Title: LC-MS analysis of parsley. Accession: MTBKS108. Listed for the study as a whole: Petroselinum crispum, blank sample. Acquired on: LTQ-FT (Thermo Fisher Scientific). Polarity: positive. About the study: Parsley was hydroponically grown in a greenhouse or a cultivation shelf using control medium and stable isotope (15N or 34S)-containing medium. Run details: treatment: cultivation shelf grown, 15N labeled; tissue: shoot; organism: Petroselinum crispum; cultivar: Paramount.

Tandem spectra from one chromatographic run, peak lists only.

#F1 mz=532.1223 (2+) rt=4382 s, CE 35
mass	Int.
367.3036	56
406.0631	1000
406.7719	111

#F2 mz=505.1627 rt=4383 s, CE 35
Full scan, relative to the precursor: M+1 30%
mass	Int.
207.1492	163
209.0050	259
221.1254	359
223.1444	203
233.2927	160
235.0839	160
236.8578	198
281.2015	1000
299.2398	276
380.8399	258
415.3501	627
471.5700	418
488.9142	481
489.5327	963

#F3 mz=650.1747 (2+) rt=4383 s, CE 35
mass	Int.
271.1708	67
398.0696	204
519.2629	38
524.1446	1000
524.7759	60
604.0428	41
617.5799	20

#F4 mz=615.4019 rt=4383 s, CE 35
mass	Int.
221.1082	217
233.1962	199
253.1856	93
286.2172	228
363.1155	155
389.3610	144
407.3852	119
441.4487	232
505.2562	113
523.4777	1000
541.4301	174
579.3105	96
596.9544	201
597.5544	556

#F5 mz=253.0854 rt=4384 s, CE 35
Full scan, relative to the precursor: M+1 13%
mass	Int.
128.9551	112
150.9149	1000
167.0947	25
179.0706	38
185.1643	20
197.1458	36
225.0997	76
238.1265	160

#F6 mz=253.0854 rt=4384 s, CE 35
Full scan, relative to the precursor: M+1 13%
mass	Int.
129.0225	99
151.0261	1000
152.1085	58
179.1615	31
185.1594	31
197.2121	49
225.1268	82
238.1661	175

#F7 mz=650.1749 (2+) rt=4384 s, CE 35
mass	Int.
271.1606	63
398.1321	195
519.2914	41
524.1409	1000
604.0992	39

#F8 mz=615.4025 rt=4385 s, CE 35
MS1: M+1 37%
mass	Int.
221.0861	178
285.2933	82
286.3346	189
311.2906	109
363.1921	170
377.4283	126
389.4103	79
407.3958	116
441.2993	101
523.3693	1000
533.4127	227
579.4604	86
597.4794	705
606.0704	88

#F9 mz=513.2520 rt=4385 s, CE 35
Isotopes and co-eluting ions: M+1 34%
mass	Int.
234.9620	143
241.1684	790
259.2653	275
295.1034	198
313.6639	237
315.1971	385
367.1262	236
440.9719	550
455.4317	179
477.3578	425
481.1690	385
495.3878	1000

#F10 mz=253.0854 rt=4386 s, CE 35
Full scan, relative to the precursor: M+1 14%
mass	Int.
128.9909	15
151.0111	150
152.0541	10
197.2146	8
225.2273	14
238.1279	26
253.0862	1000

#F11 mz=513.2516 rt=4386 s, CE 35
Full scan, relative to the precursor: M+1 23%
mass	Int.
197.0756	305
241.1620	752
258.9945	305
259.7351	305
325.3538	737
342.6641	649
371.3078	344
380.9520	340
413.2318	285
439.2065	961
441.6611	499
453.4517	284
469.2368	508
495.3078	1000

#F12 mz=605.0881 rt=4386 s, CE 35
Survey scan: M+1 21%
mass	Int.
307.0840	42
309.0876	124
353.0678	1000
559.1602	36
561.1961	22

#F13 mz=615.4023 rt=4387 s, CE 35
mass	Int.
221.2672	192
233.1763	148
247.0789	99
263.2189	71
285.1760	69
286.3062	233
299.2939	98
363.2626	107
441.3269	183
507.4703	77
523.4681	1000
533.5218	115
579.4280	119
597.5032	710

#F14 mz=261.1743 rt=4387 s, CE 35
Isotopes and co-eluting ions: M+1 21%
mass	Int.
145.0011	1000
163.0021	706
243.2000	361

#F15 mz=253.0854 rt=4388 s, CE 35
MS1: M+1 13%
mass	Int.
129.0076	103
151.0107	1000
152.0514	68
197.1473	52
225.1006	92
238.0975	170

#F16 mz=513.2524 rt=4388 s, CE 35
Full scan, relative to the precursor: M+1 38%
mass	Int.
241.0433	1000
253.1749	123
295.2059	88
363.2473	88
373.3453	113
395.2687	100
421.7225	146
439.3110	101
440.2926	114
453.3802	127
478.4885	95
485.4910	81
494.6689	130
495.4273	94

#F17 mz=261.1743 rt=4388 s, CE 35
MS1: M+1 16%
mass	Int.
145.0294	1000
163.1055	631
243.2208	419

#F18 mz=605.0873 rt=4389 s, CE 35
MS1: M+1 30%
mass	Int.
307.0421	24
309.1522	118
352.9943	1000
559.1707	20

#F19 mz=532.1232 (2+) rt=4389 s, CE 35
mass	Int.
406.3214	1000
407.2842	35

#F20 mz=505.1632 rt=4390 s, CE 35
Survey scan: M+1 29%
mass	Int.
144.9605	39
277.3145	56
286.2706	44
294.0211	35
301.1261	1000
325.1880	120
341.1082	39
395.3151	48
414.3594	76
445.7585	100
448.9893	55
486.5612	120
487.4007	211
496.0810	44

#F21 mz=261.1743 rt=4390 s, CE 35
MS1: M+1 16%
mass	Int.
144.9564	1000
162.0654	33
162.9650	677
243.1283	398

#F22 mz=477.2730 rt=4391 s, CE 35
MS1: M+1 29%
mass	Int.
335.3094	1000
459.3105	52

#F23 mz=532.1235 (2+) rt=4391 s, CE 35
mass	Int.
406.3325	1000

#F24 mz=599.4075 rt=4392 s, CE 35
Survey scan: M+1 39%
mass	Int.
207.1871	36
209.1849	40
221.1849	144
281.2618	60
299.2289	41
364.3280	48
377.4282	50
391.4137	53
441.3685	67
489.4789	50
493.4580	42
507.4061	1000
563.4691	82
581.4527	396

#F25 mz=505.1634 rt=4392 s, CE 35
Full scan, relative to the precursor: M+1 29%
mass	Int.
231.2826	94
253.0944	139
275.1834	121
288.2177	120
301.1479	1000
305.2219	140
361.2377	157
391.1360	94
425.2988	139
445.3189	155
447.2042	164
460.0553	76
487.4070	645

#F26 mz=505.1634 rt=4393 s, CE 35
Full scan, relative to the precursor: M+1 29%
mass	Int.
252.9456	180
254.7752	239
293.2792	254
298.8937	139
300.9895	183
302.0977	791
359.0181	168
398.0758	352
411.8523	315
469.4684	285
481.9208	183
487.2159	323
488.3243	1000
489.0434	216

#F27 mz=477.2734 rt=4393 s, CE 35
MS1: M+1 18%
mass	Int.
335.2736	1000
459.2116	61

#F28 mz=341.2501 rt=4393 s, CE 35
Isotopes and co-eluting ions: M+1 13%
mass	Int.
120.9794	30
135.1018	32
149.0568	25
245.2779	22
247.2100	57
305.2932	21
323.2653	1000

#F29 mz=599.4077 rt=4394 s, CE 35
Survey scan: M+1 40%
mass	Int.
209.2308	42
221.2342	140
233.2424	39
281.3108	57
299.3450	45
364.4117	45
373.3813	42
377.4034	49
391.4790	40
441.3538	74
489.4781	47
507.4384	1000
563.5560	84
581.4991	433

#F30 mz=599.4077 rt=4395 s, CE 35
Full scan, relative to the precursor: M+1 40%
mass	Int.
221.1178	165
233.2372	49
281.3102	58
299.2567	52
373.2700	57
377.4203	81
391.3695	73
441.4476	93
489.3793	49
507.4091	1000
508.4771	111
563.5034	123
581.4577	783
582.5551	240

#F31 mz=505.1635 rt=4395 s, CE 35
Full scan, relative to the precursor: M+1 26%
mass	Int.
209.2234	81
298.2321	64
301.1312	1000
361.0131	108
406.9928	65
413.3333	75
450.8030	69
461.4061	75
469.3332	70
481.1666	118
483.4052	75
486.4549	144
487.5462	105
488.3904	119

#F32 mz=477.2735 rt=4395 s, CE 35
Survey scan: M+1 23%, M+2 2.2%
mass	Int.
335.2911	1000
459.1524	55

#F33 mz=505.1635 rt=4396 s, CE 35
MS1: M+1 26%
mass	Int.
168.9872	211
195.1226	247
222.9952	211
301.1347	770
336.1615	174
389.3141	321
439.1255	229
456.9959	229
471.0473	412
485.2747	486
488.1665	1000

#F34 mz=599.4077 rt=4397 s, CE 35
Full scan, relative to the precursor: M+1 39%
mass	Int.
209.2345	50
221.2001	156
281.3005	53
364.3331	46
373.4281	38
377.4125	56
391.4716	42
415.3482	40
441.3615	77
489.4617	41
493.4762	43
507.4057	1000
563.5092	80
581.5738	424

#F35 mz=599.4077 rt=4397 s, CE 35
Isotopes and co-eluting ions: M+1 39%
mass	Int.
209.1850	56
221.1184	166
281.2487	78
365.3909	52
377.4075	80
391.3680	62
441.4824	88
489.4880	55
507.4347	1000
508.4462	256
563.4713	131
564.5840	57
581.4942	778
582.5732	355

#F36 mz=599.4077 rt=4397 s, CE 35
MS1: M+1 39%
mass	Int.
209.1667	81
221.0448	128
222.1856	73
378.2728	66
392.3936	65
393.4250	72
507.3428	149
508.4730	949
509.4214	1000
526.5071	61
564.4585	115
565.6185	84
582.4651	741
583.4913	661

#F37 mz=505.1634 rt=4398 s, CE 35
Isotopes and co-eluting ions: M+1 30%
mass	Int.
301.1956	485
302.1869	495
309.7601	335
313.2411	294
344.0963	437
380.1219	331
409.6820	335
427.2071	646
460.3059	498
461.4310	335
470.4684	586
485.0025	381
487.5044	843
488.4281	1000

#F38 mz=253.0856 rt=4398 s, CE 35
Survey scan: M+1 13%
mass	Int.
128.8637	86
130.0401	164
151.0229	670
151.9957	1000
153.0313	575
168.0114	45
197.2518	49
198.1218	71
199.1983	75
226.0522	86
227.1992	110
237.2280	63
239.0632	217
240.1673	203

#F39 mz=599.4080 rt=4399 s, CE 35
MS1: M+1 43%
mass	Int.
221.1781	146
281.1749	63
299.3054	60
364.4070	60
377.3215	77
391.4755	55
415.3860	51
441.4645	108
507.4003	1000
508.4858	323
563.4449	113
564.5356	56
581.4709	732
582.5095	366

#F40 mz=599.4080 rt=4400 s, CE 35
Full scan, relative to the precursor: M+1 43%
mass	Int.
221.1869	252
222.1937	114
282.1815	75
374.3993	75
378.3329	121
392.4467	128
490.8430	76
507.4363	295
508.4088	1000
509.4212	775
564.5953	129
565.6291	78
582.5073	939
583.4464	730

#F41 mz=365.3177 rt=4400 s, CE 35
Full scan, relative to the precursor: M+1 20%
mass	Int.
120.9587	26
135.1327	21
149.0090	26
305.2902	1000
347.2772	45

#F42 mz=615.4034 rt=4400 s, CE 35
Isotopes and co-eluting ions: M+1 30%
mass	Int.
206.9925	94
221.2198	167
287.3107	91
363.2853	83
389.1483	122
505.6044	86
509.3956	93
523.3810	1000
524.4810	847
557.4861	92
579.5829	81
580.4991	148
597.5208	734
598.4800	658

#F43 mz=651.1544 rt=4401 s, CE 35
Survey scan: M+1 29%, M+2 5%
mass	Int.
271.0671	1000
403.2458	22
433.2864	39
475.1796	38
519.1633	708
565.0950	57
633.3295	28

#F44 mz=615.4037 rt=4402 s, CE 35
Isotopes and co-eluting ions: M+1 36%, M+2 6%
mass	Int.
207.2183	58
221.1570	168
389.4254	88
429.4624	87
505.4768	73
506.5037	76
509.4546	61
523.4113	1000
524.5049	761
557.4777	101
579.5322	61
580.6174	82
597.5052	804
598.4696	650

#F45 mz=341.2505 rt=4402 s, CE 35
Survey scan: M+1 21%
mass	Int.
109.0202	21
135.0483	33
217.1841	21
231.1449	25
247.2364	46
295.3027	26
305.3193	32
323.2202	1000

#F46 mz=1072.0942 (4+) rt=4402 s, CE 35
mass	Int.
409.2376	246
778.5568	171
843.0117	192
844.3729	328
899.4242	147
906.7268	175
908.4763	682
909.2532	245
1234.6660	1000
1235.3135	298
1292.3965	601
1300.9990	137
1321.4683	165
1370.3309	229

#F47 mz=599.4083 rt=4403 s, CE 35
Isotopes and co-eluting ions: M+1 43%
mass	Int.
221.0891	124
222.1834	136
281.1729	70
282.3154	77
442.4685	109
491.5192	150
507.6558	242
508.4722	1000
509.5482	916
564.4033	162
565.5816	80
582.5352	806
583.6315	620
584.9641	87

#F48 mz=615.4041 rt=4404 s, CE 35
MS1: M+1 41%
mass	Int.
221.2592	145
389.1191	108
429.4103	64
505.4059	63
506.4214	79
509.4153	76
510.4343	79
523.3955	1000
524.5126	647
541.4815	68
557.3940	75
579.4410	129
597.4831	884
598.4822	496

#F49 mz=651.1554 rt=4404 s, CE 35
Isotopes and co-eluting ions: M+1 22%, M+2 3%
mass	Int.
271.1438	1000
403.1069	32
433.2351	51
475.1156	26
519.1750	649
565.1458	54
632.5196	27
633.3298	26

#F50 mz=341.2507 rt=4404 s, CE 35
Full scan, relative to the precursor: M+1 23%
mass	Int.
109.0067	25
135.0267	38
161.0103	29
247.3093	46
299.2667	24
305.2059	32
313.3380	20
323.2667	1000

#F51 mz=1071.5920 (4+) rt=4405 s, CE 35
mass	Int.
409.2310	208
508.5300	152
778.8516	144
842.9128	306
908.6442	633
1234.6713	1000
1235.4875	284
1259.4061	440
1292.2908	793
1293.1523	164
1300.1924	223
1415.2812	134
1537.4906	115
1817.0056	102

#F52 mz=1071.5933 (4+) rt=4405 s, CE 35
mass	Int.
409.3723	206
844.5262	152
867.1763	90
908.6677	1000
909.6276	109
1234.9458	817
1235.9202	220
1241.3972	112
1259.0151	89
1259.8767	247
1292.6350	868
1300.2343	146
1321.5332	110
1364.9052	92

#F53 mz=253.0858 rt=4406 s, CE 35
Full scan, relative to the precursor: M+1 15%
mass	Int.
102.9069	21
128.9506	103
150.9301	1000
167.0244	29
169.0157	25
178.9984	28
182.0685	22
197.0657	28
225.1527	85
238.1322	149
253.0845	547

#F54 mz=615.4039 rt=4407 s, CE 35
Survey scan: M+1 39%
mass	Int.
209.2010	28
221.1666	132
287.3186	32
389.2722	66
411.3662	37
429.3768	39
457.3323	34
505.4652	99
509.4312	65
523.4626	1000
541.4830	29
557.5571	69
579.5715	88
597.4525	642

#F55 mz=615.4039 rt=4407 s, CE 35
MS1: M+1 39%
mass	Int.
221.0791	112
222.0758	110
223.2172	85
364.3526	86
391.3027	75
506.6163	77
523.5057	178
524.4075	887
525.4290	676
558.5477	135
580.4112	128
581.5654	90
598.5085	1000
599.4519	974

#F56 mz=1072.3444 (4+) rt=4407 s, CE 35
mass	Int.
409.3790	240
508.4895	74
844.2751	119
851.8643	77
908.8119	862
1225.8472	64
1234.9509	727
1235.9343	105
1259.4611	365
1260.0988	100
1292.6494	1000
1321.7678	101
1364.8812	103
1502.2906	66

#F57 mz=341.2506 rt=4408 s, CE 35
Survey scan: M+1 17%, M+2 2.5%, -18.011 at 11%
mass	Int.
108.9355	132
123.1377	153
136.9905	234
157.0938	108
171.0837	113
177.0348	130
189.0723	97
205.2303	99
243.0970	137
293.2749	104
298.8983	167
302.1330	146
307.2797	1000
311.3092	175

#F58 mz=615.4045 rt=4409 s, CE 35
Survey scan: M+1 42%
mass	Int.
221.1553	124
287.3149	42
363.1865	31
389.4047	77
411.3759	33
417.3317	46
429.4389	44
505.3829	110
509.4571	73
523.4056	1000
541.5255	51
557.5508	80
579.4894	99
597.4457	664

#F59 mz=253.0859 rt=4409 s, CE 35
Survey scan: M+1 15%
mass	Int.
129.0253	103
151.0681	1000
197.2243	51
238.2326	191

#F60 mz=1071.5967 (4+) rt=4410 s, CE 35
mass	Int.
508.5141	299
778.6503	137
845.2570	156
852.3936	157
908.4336	736
909.1279	234
1215.6836	292
1225.7700	177
1234.7842	1000
1235.3879	282
1259.3436	562
1292.4019	914
1393.0934	166
1463.7462	256
